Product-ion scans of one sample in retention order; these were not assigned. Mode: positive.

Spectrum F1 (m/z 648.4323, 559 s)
Product m/z: 121.9928 162.0129 163.0768 165.0953 233.1906 243.0854 264.9317 277.2162 283.1152 315.1407 339.1326 383.1692 495.7672 496.1489 559.3705 580.9844 586.2662 648.4297
I: 0.07 0.07 0.06 0.08 0.12 0.12 0.08 0.08 0.07 0.14 0.08 0.09 0.08 0.07 0.13 0.07 0.07 1.00

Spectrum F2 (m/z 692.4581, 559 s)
Product m/z: 121.0635 165.0893 174.9909 287.0767 305.2005 310.9717 311.1810 376.1136 382.1902 414.9894 421.2393 437.0214 519.9148 560.2787 565.9879 617.2287 639.1760 692.4541
I: 0.15 0.13 0.15 0.12 0.11 0.10 0.12 0.13 0.14 0.11 0.13 0.12 0.13 0.12 0.12 0.10 0.13 1.00

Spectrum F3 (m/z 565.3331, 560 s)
Product m/z: 111.0821 166.0910 184.0739 185.0240 214.0803 258.8616 315.1384 362.8326 391.7075 395.0991 449.3755 456.4770 498.6815 522.8085 522.8478 536.2859 562.3947 565.3362
I: 0.02 0.02 0.04 0.02 0.02 0.02 0.02 0.02 0.02 0.02 0.03 0.03 0.02 0.02 0.03 0.02 0.02 1.00

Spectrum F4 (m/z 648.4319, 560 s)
Product m/z: 97.9888 99.0424 101.0618 121.0673 135.1184 142.1399 193.0902 292.9623 371.0049 381.1596 430.2690 443.8968 459.1202 465.9770 540.9020 544.0024 606.9681 648.4337
I: 0.17 0.17 0.15 0.18 0.15 0.18 0.22 0.19 0.17 0.13 0.14 0.18 0.15 0.19 0.15 0.17 0.17 1.00

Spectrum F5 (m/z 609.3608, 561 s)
Product m/z: 80.9527 143.0179 157.0894 199.0926 206.8290 209.0764 258.1064 265.0392 304.1147 371.1390 399.1758 411.1361 420.3228 424.9181 487.7912 606.4136 607.3619 609.3578
I: 0.03 0.03 0.04 0.05 0.03 0.03 0.03 0.03 0.03 0.04 0.03 0.03 0.04 0.04 0.03 0.04 0.04 1.00

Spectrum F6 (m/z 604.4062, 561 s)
Product m/z: 94.0719 133.0868 151.0723 206.1276 233.1867 260.8731 297.1682 306.9952 345.2342 362.0908 423.2806 438.1017 447.2661 450.9131 515.3532 525.1128 559.4044 604.4031
I: 0.11 0.11 0.10 0.13 0.11 0.11 0.11 0.14 0.11 0.14 0.14 0.12 0.12 0.12 0.11 0.14 0.11 1.00

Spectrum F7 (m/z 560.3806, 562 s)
Product m/z: 113.9610 133.0830 147.0820 179.1329 209.1141 233.1936 251.1160 254.1432 261.0044 277.2131 313.1668 359.0212 394.9600 403.2396 404.2319 476.9461 515.3511 560.3761
I: 0.11 0.33 0.11 0.12 0.12 0.27 0.12 0.12 0.13 0.14 0.11 0.14 0.19 0.31 0.12 0.16 0.19 1.00

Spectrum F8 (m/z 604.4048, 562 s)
Product m/z: 158.0897 183.0679 183.0913 198.9430 222.9477 273.1115 277.2162 305.2144 321.2456 381.0306 391.2027 411.8667 438.2948 500.0724 512.0426 540.6963 543.8380 604.4020
I: 0.17 0.22 0.15 0.14 0.25 0.14 0.27 0.16 0.33 0.14 0.15 0.19 0.14 0.25 0.17 0.19 0.14 1.00

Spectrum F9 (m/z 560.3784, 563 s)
Product m/z: 94.0096 117.0531 133.0821 137.0548 204.9791 211.0967 241.0166 287.0101 310.9049 316.1855 328.9961 408.7708 452.2912 501.2241 516.3657 516.9697 537.6493 560.3748
I: 0.22 0.22 0.27 0.29 0.23 0.29 0.36 0.34 0.27 0.24 0.27 0.22 0.33 0.23 0.43 0.28 0.23 1.00

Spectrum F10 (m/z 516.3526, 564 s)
Product m/z: 75.0482 89.0620 123.0424 133.0877 159.0123 233.0656 243.9358 258.1482 277.2154 303.0246 309.2091 315.1758 359.2054 367.8448 385.2463 444.2210 509.3096 516.3553
I: 0.10 0.10 0.17 0.11 0.11 0.12 0.11 0.11 0.14 0.13 0.11 0.10 0.22 0.11 0.11 0.11 0.10 1.00

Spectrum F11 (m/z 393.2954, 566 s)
Product m/z: 86.0970 115.0707 121.0229 130.9969 139.1113 155.1098 157.0870 166.8653 185.0086 194.9801 228.9949 262.9331 301.0209 321.0123 354.2565 368.1199 371.9145 393.2992
I: 0.07 0.08 0.07 0.09 0.07 0.07 0.09 0.07 0.08 0.07 0.08 0.07 0.09 0.08 0.07 0.07 0.07 1.00

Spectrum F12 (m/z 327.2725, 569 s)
Product m/z: 77.0069 95.0187 123.0411 153.0033 160.8625 166.9804 174.9627 179.1831 214.9874 219.0928 237.1108 277.1414 285.0346 310.2640 317.0899 323.0740 325.2558 327.2739
I: 0.82 0.60 0.17 0.19 0.16 0.20 0.18 0.14 0.15 0.19 0.15 0.16 0.33 0.25 0.14 0.16 0.23 1.00

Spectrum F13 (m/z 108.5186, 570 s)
Product m/z: 86.0052 86.0272 87.0048 95.9946 96.0098 98.0107 98.9546 106.0337
I: 0.12 0.14 1.00 0.10 0.39 0.11 0.09 0.17

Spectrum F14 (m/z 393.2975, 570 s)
Product m/z: 149.0083 155.0014 205.0818 209.1594 215.1362 220.9699 237.1205 240.0996 258.9129 266.1367 273.0582 287.0573 291.1527 306.9467 355.7494 368.2898 370.1983 393.2965
I: 0.11 0.12 0.12 0.11 0.12 0.12 0.16 0.17 0.12 0.12 0.12 0.11 0.12 0.12 0.16 0.24 0.11 1.00

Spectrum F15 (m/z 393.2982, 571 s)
Product m/z: 174.8775 177.0310 179.0008 194.9957 197.0490 209.0733 234.1353 269.8362 283.2198 293.1422 307.9930 315.8530 324.9574 331.1035 334.3784 341.2736 368.3821 393.2987
I: 0.12 0.14 0.14 0.13 0.12 0.12 0.12 0.13 0.13 0.13 0.12 0.17 0.15 0.12 0.17 0.15 0.15 1.00

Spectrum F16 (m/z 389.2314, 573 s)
Product m/z: 93.0712 139.0074 153.0198 170.9960 190.1211 208.8548 223.0666 224.8108 234.9943 298.0793 319.8145 326.9637 362.2964 368.6504 368.7926 383.1897 387.2100 389.2307
I: 0.08 0.09 0.09 0.07 0.10 0.08 0.08 0.08 0.08 0.13 0.09 0.07 0.10 0.08 0.07 0.09 0.07 1.00

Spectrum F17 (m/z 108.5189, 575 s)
Product m/z: 77.9989 80.9411 86.0053 87.0057 89.0009 95.0126 96.0091 98.0160 99.9448 104.0352
I: 0.09 0.07 0.17 1.00 0.07 0.17 0.38 0.13 0.07 0.08

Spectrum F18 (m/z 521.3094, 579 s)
Product m/z: 170.9732 184.8859 209.0832 223.0487 230.9461 261.9045 266.9938 336.9146 391.8642 409.0343 434.7994 443.2186 448.1874 451.4992 462.1102 463.8747 507.4974 521.3049
I: 0.09 0.09 0.09 0.10 0.09 0.10 0.09 0.09 0.10 0.10 0.09 0.09 0.08 0.11 0.10 0.08 0.36 1.00

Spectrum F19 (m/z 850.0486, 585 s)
Product m/z: 165.9472 184.0747 187.0043 248.9158 279.9517 317.9772 319.9307 337.9444 417.1991 451.9473 457.9475 563.9710 675.9850 693.9767 807.9998 809.0123 809.9835 850.0533
I: 0.06 0.09 0.06 0.07 0.06 0.05 0.05 0.06 0.05 0.08 0.06 0.08 0.14 0.08 1.00 0.19 0.06 0.14

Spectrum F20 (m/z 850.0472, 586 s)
Product m/z: 135.1403 183.9569 205.0172 227.1502 227.9208 248.9131 262.8762 369.9747 390.8472 543.9535 544.9689 558.9880 563.9538 631.3203 652.6067 807.9983 808.9984 850.0374
I: 0.03 0.05 0.04 0.04 0.05 0.03 0.04 0.03 0.04 0.05 0.03 0.04 0.04 0.04 0.03 1.00 0.13 0.12

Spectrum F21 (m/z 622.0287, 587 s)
Product m/z: 204.9733 225.9302 245.9361 247.9306 267.9337 269.9374 287.9467 290.9266 331.9535 333.9510 351.9592 393.9692 455.9827 475.9888 477.9795 540.0054 558.0162 622.0296
I: 0.03 0.02 0.04 0.03 0.02 0.03 0.02 0.02 0.03 0.03 0.03 0.03 0.03 0.04 0.03 0.14 0.02 1.00

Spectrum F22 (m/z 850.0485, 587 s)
Product m/z: 182.9727 216.9588 234.0650 245.9399 299.9229 319.9294 357.9607 563.9672 655.9802 675.9847 676.9991 693.9958 766.7656 808.0018 809.0107 810.0237 810.8735 850.0514
I: 0.07 0.09 0.07 0.11 0.12 0.12 0.07 0.10 0.08 0.16 0.08 0.08 0.08 1.00 0.31 0.07 0.08 0.22

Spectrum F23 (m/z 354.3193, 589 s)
Product m/z: 77.0066 79.0199 85.1025 89.0398 95.0193 99.0634 101.0425 117.0747 145.1031 147.0833 148.0759 258.0564 313.2944 314.3058 331.3018 332.3051 349.3202 354.3229
I: 0.15 0.08 0.10 0.06 0.06 0.07 0.07 0.13 0.06 0.13 0.06 0.06 0.38 0.13 1.00 0.36 0.10 0.37

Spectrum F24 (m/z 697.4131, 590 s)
Product m/z: 160.0355 165.0211 166.9757 221.0822 243.0837 301.1464 353.9418 388.2629 405.2069 431.3002 451.1220 470.3358 481.2568 544.7654 648.9247 652.7723 686.4171 697.4166
I: 0.11 0.11 0.10 0.16 0.11 0.10 0.12 0.11 0.11 0.10 0.11 0.11 0.11 0.12 0.11 0.10 0.10 1.00

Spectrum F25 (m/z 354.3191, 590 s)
Product m/z: 75.0267 77.0056 89.0414 95.0169 99.0642 117.0729 121.0653 147.0859 210.8842 285.1559 296.9639 313.2883 314.2930 331.3028 332.3108 333.3097 349.3109 354.3210
I: 0.06 0.09 0.05 0.05 0.07 0.20 0.06 0.07 0.06 0.06 0.06 0.25 0.11 1.00 0.10 0.07 0.09 0.52

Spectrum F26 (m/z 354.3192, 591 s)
Product m/z: 75.0278 77.0070 111.0627 113.0757 117.0733 131.0883 289.3071 295.2863 296.2843 313.3004 314.3003 329.2849 331.3017 332.3042 333.3059 349.3202 350.3190 354.3165
I: 0.05 0.11 0.06 0.06 0.08 0.23 0.05 0.05 0.07 0.17 0.05 0.07 1.00 0.26 0.05 0.09 0.05 0.50

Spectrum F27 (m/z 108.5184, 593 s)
Product m/z: 86.0068 87.0044 89.0082 93.0198 96.0095 98.0188 99.9523
I: 0.34 1.00 0.10 0.04 0.73 0.10 0.08

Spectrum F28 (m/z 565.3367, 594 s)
Product m/z: 139.0767 145.0511 153.1431 184.0648 190.0466 215.0909 249.9355 272.8840 279.2203 281.1385 307.1831 347.2724 349.0638 352.0331 413.1625 529.1845 540.7233 565.3318
I: 0.11 0.14 0.13 0.11 0.11 0.12 0.10 0.11 0.14 0.10 0.09 0.12 0.09 0.11 0.11 0.09 0.10 1.00

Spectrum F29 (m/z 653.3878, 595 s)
Product m/z: 113.1353 165.0579 188.9772 203.0591 255.1117 277.0393 286.9552 320.2275 341.3069 353.2856 367.0875 411.8402 475.1591 536.8883 566.9880 614.3316 615.9450 653.3864
I: 0.11 0.11 0.11 0.07 0.09 0.06 0.06 0.10 0.08 0.06 0.08 0.10 0.07 0.07 0.08 0.07 0.09 1.00

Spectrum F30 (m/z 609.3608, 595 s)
Product m/z: 142.0324 184.0532 299.1551 366.9469 370.9654 384.7719 385.1586 393.2888 419.9655 432.3158 467.1753 471.7700 475.1145 496.2741 504.3481 549.2247 592.9916 607.2850
I: 0.94 0.66 0.74 0.60 0.86 0.68 0.64 0.94 0.70 1.00 0.72 0.72 0.96 0.58 0.96 0.98 0.74 0.74

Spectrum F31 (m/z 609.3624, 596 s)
Product m/z: 117.0731 124.9958 186.9670 215.0476 221.1776 239.1460 243.1223 286.0204 313.9290 350.4228 355.0683 355.2238 419.0397 427.0152 450.1121 457.9287 551.3270 609.3627
I: 0.10 0.13 0.11 0.13 0.12 0.14 0.12 0.11 0.11 0.11 0.11 0.13 0.11 0.13 0.12 0.14 0.11 1.00

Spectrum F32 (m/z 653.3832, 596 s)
Product m/z: 184.0717 251.0858 251.9736 253.8748 289.0785 295.1435 324.0024 331.0005 350.1589 360.8907 444.1715 444.7446 461.1427 601.0820 629.0475 633.4402 641.5912 653.3847
I: 0.14 0.15 0.14 0.17 0.16 0.14 0.11 0.12 0.17 0.19 0.17 0.13 0.13 0.14 0.16 0.12 0.13 1.00

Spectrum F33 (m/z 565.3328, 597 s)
Product m/z: 121.1023 135.9930 137.0668 139.0715 164.9292 165.1301 202.0904 227.0863 242.0587 249.1081 251.0699 271.1030 272.9933 288.1438 408.9026 437.0375 476.2073 565.3298
I: 0.10 0.08 0.16 0.16 0.11 0.08 0.15 0.10 0.09 0.11 0.08 0.08 0.11 0.11 0.11 0.08 0.08 1.00

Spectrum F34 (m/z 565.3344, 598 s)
Product m/z: 118.0832 132.9663 140.0711 208.0495 290.9663 296.1686 309.0183 314.9597 340.1988 368.6505 405.2255 473.3139 478.3329 481.9735 527.9356 562.3885 563.4449 565.3348
I: 0.07 0.08 0.09 0.10 0.08 0.09 0.09 0.08 0.08 0.09 0.11 0.07 0.09 0.08 0.08 0.11 0.09 1.00

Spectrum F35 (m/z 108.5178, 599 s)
Product m/z: 77.9989 81.9377 84.0172 86.0084 87.0052 95.0149 95.0308 96.0107 98.0153 98.0307 98.9611 99.9466
I: 0.25 0.09 0.05 0.47 1.00 0.22 0.12 0.12 0.08 0.08 0.04 0.06

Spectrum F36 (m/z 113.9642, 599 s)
Product m/z: 81.9972 82.9949 83.0622 90.0004 90.0200 90.9500 91.0017 91.9989 95.0031 99.0066 100.0047 100.9435 101.0079 108.0119 108.9586 113.9636
I: 0.20 0.30 0.14 0.12 0.08 0.34 0.97 0.29 0.05 0.11 0.23 0.13 0.09 0.17 0.18 1.00

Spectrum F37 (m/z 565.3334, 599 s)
Product m/z: 78.0072 93.0686 120.9868 121.1025 158.9420 181.0076 210.8550 267.1245 273.1384 282.9359 286.9335 363.0140 366.9144 383.0177 417.4165 475.0677 553.4855 565.3332
I: 0.17 0.19 0.17 0.19 0.19 0.18 0.21 0.18 0.19 0.17 0.16 0.20 0.17 0.16 0.23 0.18 0.16 1.00

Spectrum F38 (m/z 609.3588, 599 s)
Product m/z: 82.9426 93.0692 123.0457 157.0154 167.1155 202.0681 230.0483 234.9898 287.2560 289.0157 321.0661 340.8755 436.1456 479.1622 518.6977 593.0814 607.3910 609.3625
I: 0.15 0.11 0.13 0.12 0.14 0.12 0.12 0.11 0.15 0.15 0.11 0.12 0.12 0.13 0.14 0.12 0.20 1.00

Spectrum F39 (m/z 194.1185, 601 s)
Product m/z: 102.0157 125.0785 127.9413 135.0442 138.0768 151.1065 151.9498 151.9807 152.9668 153.9119 154.9378 172.9751 174.9855 176.9566 179.1437 184.9666 190.9554 194.1206
I: 0.07 0.09 0.08 0.07 0.08 0.07 0.23 0.04 0.11 0.04 0.10 0.17 0.06 0.10 0.07 0.06 0.05 1.00

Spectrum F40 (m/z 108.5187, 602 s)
Product m/z: 81.9358 85.9471 86.0078 87.0051 89.9539 96.0122 97.0117 98.0143 105.0165
I: 0.10 0.16 0.57 0.98 0.14 1.00 0.20 0.33 0.13

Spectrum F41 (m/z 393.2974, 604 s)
Product m/z: 98.9868 166.0896 189.0036 197.0749 200.9820 221.1474 225.0590 267.1147 333.8657 353.2818 354.2884 354.3712 359.7929 368.2841 368.7878 377.0787 391.1684 393.3008
I: 0.13 0.15 0.14 0.14 0.13 0.27 0.15 0.13 0.16 0.20 0.22 0.15 0.31 0.19 0.23 0.20 0.16 1.00

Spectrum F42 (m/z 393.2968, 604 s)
Product m/z: 91.0003 107.0852 113.0561 149.0267 156.9995 159.0822 169.0108 205.0236 224.9349 227.1669 238.1369 256.0899 359.2925 359.7961 368.2906 370.8031 372.7557 393.2924
I: 0.10 0.13 0.10 0.09 0.10 0.14 0.11 0.11 0.10 0.09 0.13 0.10 0.16 0.12 0.10 0.16 0.10 1.00

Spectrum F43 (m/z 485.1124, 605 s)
Product m/z: 80.9489 90.9787 111.1199 137.0965 139.1489 144.0782 190.1476 200.1196 234.1149 236.0631 279.2719 295.1515 298.0810 417.6520 423.2977 441.2706 471.3418 485.1121
I: 0.10 0.10 0.11 0.12 0.10 0.17 0.10 0.10 0.11 0.11 0.10 0.10 0.18 0.12 0.10 0.10 0.12 1.00

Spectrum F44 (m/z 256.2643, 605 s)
Product m/z: 86.1056 97.1016 123.0426 127.8889 140.9955 145.1059 153.0850 158.1582 167.1080 174.9902 195.9669 197.0889 209.0201 213.0056 214.8667 241.0835 250.9546 256.2652
I: 0.09 0.07 0.05 0.05 0.17 0.06 0.09 0.07 0.07 0.15 0.06 0.08 0.06 0.07 0.09 0.07 0.07 1.00

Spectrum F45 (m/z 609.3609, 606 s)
Product m/z: 125.0584 164.0733 164.0934 167.0302 192.9568 202.9871 213.0767 271.1142 279.9916 288.1126 315.1672 317.2173 381.1882 422.1327 441.0339 579.7619 588.9811 609.3534
I: 0.11 0.15 0.17 0.11 0.14 0.16 0.11 0.11 0.14 0.14 0.12 0.17 0.12 0.12 0.13 0.13 0.12 1.00

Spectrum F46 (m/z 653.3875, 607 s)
Product m/z: 111.0425 169.0491 275.8827 311.1852 319.8156 323.2579 356.8703 364.2578 374.7567 410.3007 439.0362 511.7883 541.1185 561.3256 636.5291 647.1652 651.4440 653.3939
I: 0.10 0.10 0.09 0.08 0.08 0.09 0.08 0.09 0.10 0.08 0.08 0.08 0.07 0.09 0.12 0.07 0.10 1.00

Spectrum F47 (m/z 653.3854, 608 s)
Product m/z: 85.1004 140.0123 149.0110 156.9849 235.9501 319.0311 321.1383 322.9513 368.2903 401.2765 422.0968 465.7418 570.9777 580.0754 593.9984 610.0393 651.3191 653.3838
I: 0.09 0.10 0.11 0.10 0.10 0.10 0.14 0.14 0.12 0.10 0.12 0.11 0.10 0.12 0.10 0.09 0.12 1.00

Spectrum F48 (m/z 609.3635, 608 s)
Product m/z: 167.0419 168.0663 195.1084 225.0634 233.1076 242.0111 259.0119 268.9718 297.0867 329.1557 354.2106 368.9109 424.9381 429.0930 524.7502 549.2089 581.0668 609.3627
I: 0.16 0.20 0.17 0.17 0.22 0.22 0.17 0.15 0.15 0.14 0.16 0.17 0.19 0.20 0.15 0.18 0.22 1.00

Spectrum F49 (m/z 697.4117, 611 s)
Product m/z: 121.0656 155.0100 209.0629 257.9938 293.1396 373.9626 389.2474 437.2281 508.1254 546.1091 553.0395 572.6537 592.0182 635.4088 657.1851 687.9633 694.9102 697.4152
I: 0.15 0.16 0.15 0.20 0.23 0.19 0.14 0.14 0.14 0.15 0.17 0.14 0.16 0.14 0.16 0.15 0.17 1.00

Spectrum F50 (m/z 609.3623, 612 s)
Product m/z: 124.9922 133.0862 145.1149 177.1114 204.9698 299.0504 317.0742 322.8759 336.1050 399.0829 418.7249 419.3248 522.4705 567.3282 591.4149 607.3652 607.4181 609.3552
I: 0.13 0.13 0.20 0.13 0.15 0.13 0.20 0.13 0.13 0.19 0.17 0.19 0.19 0.17 0.17 0.15 0.17 1.00

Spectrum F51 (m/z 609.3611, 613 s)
Product m/z: 95.0866 138.9006 179.0992 256.9294 269.1145 271.1539 277.1453 310.8741 329.0839 347.1027 355.1970 452.0255 458.0995 478.3345 529.1157 563.2664 569.8474 609.3600
I: 0.13 0.12 0.11 0.11 0.14 0.16 0.11 0.13 0.13 0.14 0.15 0.14 0.11 0.11 0.11 0.16 0.11 1.00

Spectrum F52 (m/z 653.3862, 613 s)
Product m/z: 111.0419 153.0075 184.0667 193.0852 196.9817 227.0837 257.0681 271.0475 293.2005 310.7581 327.2624 331.1913 365.1930 365.7331 514.9276 565.7915 650.5333 653.3893
I: 0.12 0.12 0.11 0.12 0.13 0.11 0.20 0.14 0.13 0.13 0.18 0.14 0.12 0.12 0.13 0.14 0.14 1.00

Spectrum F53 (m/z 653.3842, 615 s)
Product m/z: 123.0388 131.0732 172.0426 172.9459 183.0605 184.0757 228.0920 253.0664 257.1399 285.8582 294.9344 296.1898 325.9820 420.1945 423.1524 438.9155 526.0027 648.9979
I: 0.85 0.85 0.85 0.80 0.78 0.80 0.90 0.98 0.75 0.88 1.00 0.75 0.88 0.88 0.85 0.85 0.88 0.93

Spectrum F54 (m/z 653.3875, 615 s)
Product m/z: 136.1218 184.0765 197.0742 208.8821 257.0537 283.1234 291.0388 302.1671 319.9529 325.1655 338.2778 394.9778 409.1077 467.6580 534.0007 615.7562 651.4386 653.3907
I: 0.08 0.08 0.08 0.07 0.12 0.09 0.08 0.10 0.09 0.13 0.10 0.08 0.09 0.08 0.09 0.08 0.07 1.00

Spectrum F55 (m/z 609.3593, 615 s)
Product m/z: 85.0690 153.0915 173.0820 179.0654 198.0748 268.9334 294.9007 297.0742 352.9065 355.0703 360.3232 467.7031 534.8694 547.1806 556.2130 557.0799 567.9969 609.3586
I: 0.20 0.12 0.17 0.15 0.15 0.12 0.12 0.12 0.12 0.20 0.20 0.14 0.15 0.14 0.12 0.12 0.15 1.00

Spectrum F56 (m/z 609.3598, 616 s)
Product m/z: 77.0088 121.1027 123.0410 155.0651 169.0521 197.0811 201.1667 291.1191 305.1701 308.1518 337.0822 400.0740 433.0663 433.8232 564.7189 586.4528 607.2997 609.3632
I: 0.14 0.24 0.16 0.13 0.15 0.13 0.13 0.14 0.12 0.13 0.13 0.13 0.17 0.17 0.20 0.13 0.20 1.00

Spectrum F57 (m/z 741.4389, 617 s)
Product m/z: 80.9487 123.0409 151.1455 180.9802 201.9756 203.0289 210.8953 235.0766 245.0477 415.2544 432.7975 449.8946 457.1926 492.3575 528.4570 630.6115 669.3516 741.4390
I: 0.12 0.17 0.12 0.11 0.11 0.14 0.11 0.13 0.15 0.12 0.12 0.10 0.11 0.13 0.14 0.12 0.12 1.00

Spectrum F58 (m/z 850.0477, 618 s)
Product m/z: 162.9671 206.0105 227.9257 228.9118 229.9107 247.9316 299.9297 325.0437 389.9107 447.8831 483.2527 655.9753 675.9787 689.4765 807.9998 809.0001 809.9932 850.0563
I: 0.04 0.04 0.10 0.14 0.04 0.08 0.06 0.04 0.04 0.05 0.06 0.09 0.18 0.05 1.00 0.16 0.07 0.09

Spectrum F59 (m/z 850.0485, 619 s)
Product m/z: 125.0023 137.0588 184.0732 191.0327 234.9237 265.0697 321.1316 384.9528 675.9875 677.0165 682.3718 695.9835 777.3227 807.9974 808.1573 809.0048 809.9874 850.0474
I: 0.06 0.05 0.08 0.08 0.06 0.07 0.06 0.05 0.15 0.06 0.06 0.06 0.05 1.00 0.06 0.22 0.12 0.18

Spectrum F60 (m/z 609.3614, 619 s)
Product m/z: 158.9792 161.0529 168.9844 187.0347 295.1469 341.1698 344.9956 345.6501 371.1003 406.1615 426.8154 497.3433 499.1647 547.2278 574.2106 582.2239 607.3475 609.3694
I: 0.13 0.14 0.13 0.19 0.14 0.13 0.22 0.19 0.25 0.13 0.14 0.17 0.17 0.13 0.21 0.18 0.42 1.00

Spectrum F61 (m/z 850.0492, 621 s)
Product m/z: 123.0416 182.9712 211.0938 212.9144 245.9357 274.0099 304.8874 319.9325 327.1416 431.9471 651.1020 655.9772 676.0032 794.0103 807.9986 809.0203 840.5800 850.0486
I: 0.07 0.06 0.07 0.08 0.10 0.07 0.06 0.09 0.06 0.06 0.06 0.07 0.07 0.06 1.00 0.11 0.06 0.41

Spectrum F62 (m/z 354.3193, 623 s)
Product m/z: 75.0277 77.0059 89.0432 99.0632 101.0422 113.0792 117.0738 129.0755 131.0918 147.0855 295.2805 313.2931 314.2979 331.3022 332.3095 333.3015 349.3124 354.3179
I: 0.08 0.09 0.06 0.04 0.08 0.06 0.11 0.06 0.08 0.07 0.11 0.24 0.15 1.00 0.14 0.04 0.12 0.54

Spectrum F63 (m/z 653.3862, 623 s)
Product m/z: 161.1335 169.0807 181.0817 221.1114 224.1041 267.1257 276.0826 289.1302 321.0867 391.1733 397.2989 426.8284 457.1277 495.2690 502.5912 573.2485 651.4880 653.3857
I: 0.23 0.14 0.14 0.22 0.15 0.18 0.14 0.15 0.14 0.14 0.18 0.14 0.24 0.15 0.16 0.14 0.18 1.00

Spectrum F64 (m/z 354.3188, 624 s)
Product m/z: 77.0070 89.0440 99.0627 121.0658 131.0894 147.0858 149.1009 230.1471 295.2869 296.2838 313.2919 314.2978 331.3044 332.3061 333.3075 349.3163 350.3046 354.3204
I: 0.10 0.04 0.07 0.06 0.12 0.11 0.08 0.04 0.04 0.04 0.28 0.06 1.00 0.27 0.16 0.23 0.05 0.49

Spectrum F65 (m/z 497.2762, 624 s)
Product m/z: 95.0526 95.0868 133.0860 148.9595 163.1082 168.9505 177.1212 195.2111 219.1708 247.1025 272.0034 401.2184 441.2223 443.1903 461.3389 477.9944 495.2645 497.2824
I: 0.19 0.15 0.34 0.14 0.16 0.16 0.16 0.17 0.16 0.16 0.13 0.15 0.23 0.16 0.14 0.19 0.15 1.00

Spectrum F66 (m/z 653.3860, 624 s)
Product m/z: 95.0841 123.0441 147.1217 222.8829 225.0437 227.1288 238.0091 267.0802 271.1701 283.1789 307.0978 325.1539 526.1240 565.1011 578.0813 590.2827 633.2356 653.3789
I: 0.18 0.23 0.19 0.17 0.18 0.17 0.18 0.16 0.22 0.24 0.25 0.16 0.17 0.26 0.17 0.19 0.22 1.00

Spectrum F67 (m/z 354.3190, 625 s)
Product m/z: 75.0267 77.0049 79.0225 81.0711 113.0332 113.0804 117.0750 125.0599 131.0898 147.0855 165.0953 247.2061 313.2940 314.2968 331.3037 332.3036 349.2916 354.3189
I: 0.07 0.09 0.06 0.05 0.05 0.05 0.05 0.05 0.21 0.05 0.09 0.04 0.39 0.12 1.00 0.16 0.08 0.67

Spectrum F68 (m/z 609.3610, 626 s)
Product m/z: 139.0113 179.0985 181.1184 218.0235 226.8956 230.0869 239.0851 280.0132 309.0014 357.1475 470.2281 473.1425 475.7632 506.3612 547.2263 563.8801 606.9848 609.3593
I: 0.17 0.15 0.19 0.16 0.14 0.15 0.15 0.20 0.15 0.15 0.17 0.19 0.14 0.16 0.16 0.17 0.15 1.00

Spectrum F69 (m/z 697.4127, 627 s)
Product m/z: 145.0996 163.1114 184.0815 197.0800 253.1452 266.9195 286.0804 295.1414 339.2892 343.0336 379.1089 383.3200 402.1423 524.7737 554.3362 687.9056 694.4585 697.4152
I: 0.11 0.19 0.20 0.11 0.11 0.16 0.14 0.11 0.12 0.13 0.12 0.13 0.13 0.13 0.14 0.11 0.17 1.00

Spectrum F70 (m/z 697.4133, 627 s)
Product m/z: 80.9518 147.0042 160.9582 195.1005 211.0041 223.8867 237.1206 268.1627 325.2371 345.8499 351.2503 409.9499 411.1902 417.2345 421.1740 602.3987 695.3521 697.4147
I: 0.16 0.10 0.11 0.12 0.16 0.11 0.17 0.12 0.12 0.12 0.15 0.12 0.14 0.12 0.12 0.11 0.13 1.00

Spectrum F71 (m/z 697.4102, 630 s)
Product m/z: 121.1018 137.0985 185.9801 214.0797 226.1249 228.0983 293.1362 325.9583 345.0139 357.2351 372.8639 420.2006 428.7925 487.4044 628.8679 641.9189 689.9453 697.4167
I: 0.11 0.13 0.15 0.12 0.19 0.15 0.12 0.11 0.12 0.15 0.14 0.14 0.12 0.12 0.12 0.13 0.16 1.00

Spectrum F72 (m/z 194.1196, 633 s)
Product m/z: 133.9717 135.0441 137.0980 154.9638 167.0903 170.9427 171.0000 178.0270 194.1204
I: 0.07 0.33 0.09 0.08 0.07 0.18 0.10 0.05 1.00

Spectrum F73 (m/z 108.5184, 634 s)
Product m/z: 77.0015 78.0021 82.9972 87.0053 88.0084 95.0093 96.0109 98.0125 105.0160 106.0247
I: 0.13 0.13 0.09 1.00 0.20 0.08 0.83 0.48 0.21 0.09

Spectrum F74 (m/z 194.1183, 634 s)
Product m/z: 107.0492 123.0797 135.0415 136.0473 137.0560 140.9516 149.0144 151.9776 153.9408 160.9492 164.0878 170.9436 171.9482 181.9845 194.1197
I: 0.04 0.09 0.27 0.06 0.09 0.04 0.08 0.06 0.06 0.08 0.06 0.12 0.08 0.07 1.00

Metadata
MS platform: maXis 4G
Study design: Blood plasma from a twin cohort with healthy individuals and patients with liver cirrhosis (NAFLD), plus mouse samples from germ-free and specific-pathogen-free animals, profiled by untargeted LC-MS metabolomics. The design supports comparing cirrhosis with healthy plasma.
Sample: run type: blank
Project: Nobel twin study blood plasma
